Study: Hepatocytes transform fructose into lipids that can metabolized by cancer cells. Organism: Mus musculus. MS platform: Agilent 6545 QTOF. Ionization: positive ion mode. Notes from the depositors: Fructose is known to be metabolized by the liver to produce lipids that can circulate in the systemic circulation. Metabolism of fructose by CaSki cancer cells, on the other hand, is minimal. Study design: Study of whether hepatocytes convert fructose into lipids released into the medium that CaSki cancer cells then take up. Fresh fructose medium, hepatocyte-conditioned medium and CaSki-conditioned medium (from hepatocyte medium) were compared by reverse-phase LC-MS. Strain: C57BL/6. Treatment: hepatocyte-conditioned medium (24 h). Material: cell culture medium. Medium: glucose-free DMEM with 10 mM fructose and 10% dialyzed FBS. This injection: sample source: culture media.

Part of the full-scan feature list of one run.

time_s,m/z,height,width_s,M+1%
964,704.5,4.2e2,15,-
964,936.6,3.0e2,5,-
966,892.5,4.4e2,30,-
967,284.3,4.2e2,21,-
968,716.4,3.8e2,32,-
970,288.9,3.3e2,2,-
970,224.9,3.8e2,21,-
974,808.7,5.6e2,7,-
974,385.3,4.3e2,3,-
974,440.4,3.1e2,3,-
975,332.3,4.6e2,11,-
975,484.4,3.8e2,15,-
975,396.9,2.6e2,3,-
980,522.6,5.1e2,9,-
982,304.3,3.1e2,4,-
983,748.5,2.7e2,4,-
985,704.5,2.7e2,3,-
985,674.6,2.5e2,5,-
987,673.5,5.4e2,22,-
990,332.3,3.5e2,8,-
990,440.4,2.7e2,3,-
991,748.5,2.9e2,3,-
993,764.6,5.3e2,10,-
995,848.5,4.8e2,45,-
995,704.5,3.6e2,3,-
995,748.5,2.9e2,6,-
995,678.5,2.7e2,5,-
995,908.6,2.3e2,5,-
996,864.5,2.8e2,3,-
997,390.4,4.1e2,3,-
997,660.5,4.1e2,28,-
998,501.4,4.9e2,5,-
998,677.6,4.4e2,15,-
998,515.4,3.7e2,6,-
999,440.4,3.0e2,6,-
1000,704.5,3.6e2,11,-
1001,304.3,5.1e2,11,-
1003,284.3,2.9e2,6,-
1005,164.9,2.7e2,4,-
1006,358.3,4.8e2,5,-
1013,224.9,2.4e2,4,-
1015,164.9,2.5e2,7,-
1018,672.4,2.9e2,3,-
1019,748.5,3.2e2,4,-
1019,440.9,3.8e2,15,-
1022,386.3,3.9e2,3,-
1022,704.5,3.4e2,9,-
1022,716.4,4.6e2,25,-
1023,924.3,5.0e2,4,91
1023,484.4,4.8e2,42,-
1023,751.5,4.3e2,10,-
1023,418.9,3.2e2,10,-
1023,597.5,5.8e2,4,-
1023,198.2,4.8e2,7,-
1023,228.2,4.2e2,4,-
1023,564.6,3.1e2,7,-
1024,1199.8,5.7e2,4,74
1024,391.3,5.2e2,7,-
1024,926.3,4.3e2,3,-
1024,566.6,5.8e2,5,-
1024,528.4,5.3e2,101,-
1024,509.5,4.6e2,4,-
1024,226.2,3.7e2,4,-
1024,746.6,3.4e2,5,-
1025,462.8,4.8e2,9,-
1025,156.1,4.6e2,6,-
1025,590.6,4.1e2,2,-
1025,285.3,5.4e2,7,-
1025,440.4,4.1e2,14,-
1025,648.6,3.3e2,4,-
1025,228.2,2.6e2,4,-
1026,184.2,3.2e2,4,-
1027,748.5,3.2e2,7,-
1027,383.3,2.8e2,5,-
1028,864.5,2.3e2,6,-
1029,772.6,5.0e2,10,-
1029,704.5,3.5e2,13,-
1030,892.5,3.8e2,47,-
1031,716.4,3.6e2,7,-
1033,744.5,2.8e2,6,-
1033,286.9,3.0e2,10,-
1034,569.4,3.2e2,5,-
1035,708.5,4.7e2,5,-
1035,547.4,3.6e2,4,-
1036,346.3,5.6e2,5,-
1036,694.5,5.4e2,6,64
1038,665.6,4.5e2,12,-
1038,651.6,4.1e2,5,-
1038,218.1,4.5e2,3,-
1039,631.5,5.4e2,5,-
1039,936.6,3.3e2,10,-
1040,672.4,3.0e2,3,-
1040,515.4,2.6e2,3,-
1044,716.4,3.6e2,5,-
1044,687.6,4.7e2,6,-
1045,760.6,5.8e2,11,-
1047,286.9,3.7e2,10,-
1050,413.4,2.4e2,5,-
1051,202.9,3.5e2,5,-
1051,572.4,3.3e2,12,-
